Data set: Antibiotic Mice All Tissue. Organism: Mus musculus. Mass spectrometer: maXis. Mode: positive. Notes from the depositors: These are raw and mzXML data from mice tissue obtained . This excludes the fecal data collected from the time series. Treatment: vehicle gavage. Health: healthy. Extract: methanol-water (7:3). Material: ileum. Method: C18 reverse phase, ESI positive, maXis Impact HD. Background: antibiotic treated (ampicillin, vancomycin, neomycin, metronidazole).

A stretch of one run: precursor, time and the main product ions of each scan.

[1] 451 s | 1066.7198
165.089=1000;182.077=557;444.303=531;429.367=324;445.309=126;166.095=113;430.365=110;341.122=69;136.072=68;165.062=60

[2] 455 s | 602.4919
279.227=1000;109.103=417;261.218=395;95.087=289;297.242=281;280.237=255;253.215=235;135.115=213;147.119=194;217.190=190

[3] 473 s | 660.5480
348.282=1000;349.283=183;335.253=154;336.249=46;133.100=30;347.248=26;130.068=22

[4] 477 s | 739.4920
263.136=1000;459.353=890;120.080=609;116.071=525;264.139=405;184.070=321;233.166=307;86.098=292;346.272=263;261.158=196

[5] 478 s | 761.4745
184.071=1000;761.474=240;185.076=50

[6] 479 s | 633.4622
337.230=1000;338.235=212;633.462=149;319.222=101;320.226=36;339.236=28

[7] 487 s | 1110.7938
782.564=1000;783.562=373;780.553=251;784.564=131;781.552=103;723.476=64;724.472=44;722.479=42;175.142=30;379.242=28

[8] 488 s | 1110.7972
782.561=1000;783.560=581;780.544=249;784.564=189;781.547=87;723.476=82;146.973=35;599.499=32;724.492=31;453.235=24

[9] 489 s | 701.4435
373.206=1000;374.215=280;184.070=112;367.196=62;351.218=55;217.130=52;421.331=52;138.094=46;376.282=46;137.129=43

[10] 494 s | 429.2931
120.080=1000;166.086=201;121.082=141;161.135=114;103.057=102;103.042=67;81.070=56;196.168=51;106.070=45;123.063=45

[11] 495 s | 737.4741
737.474=1000;184.071=791;640.420=62;693.451=56;480.277=49;185.075=38;184.040=37;641.419=33;126.021=29;594.423=25

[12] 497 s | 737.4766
184.071=1000;737.472=748;640.422=76;185.074=58;126.021=40;480.268=37;355.262=35;337.249=27;123.117=26;641.414=25
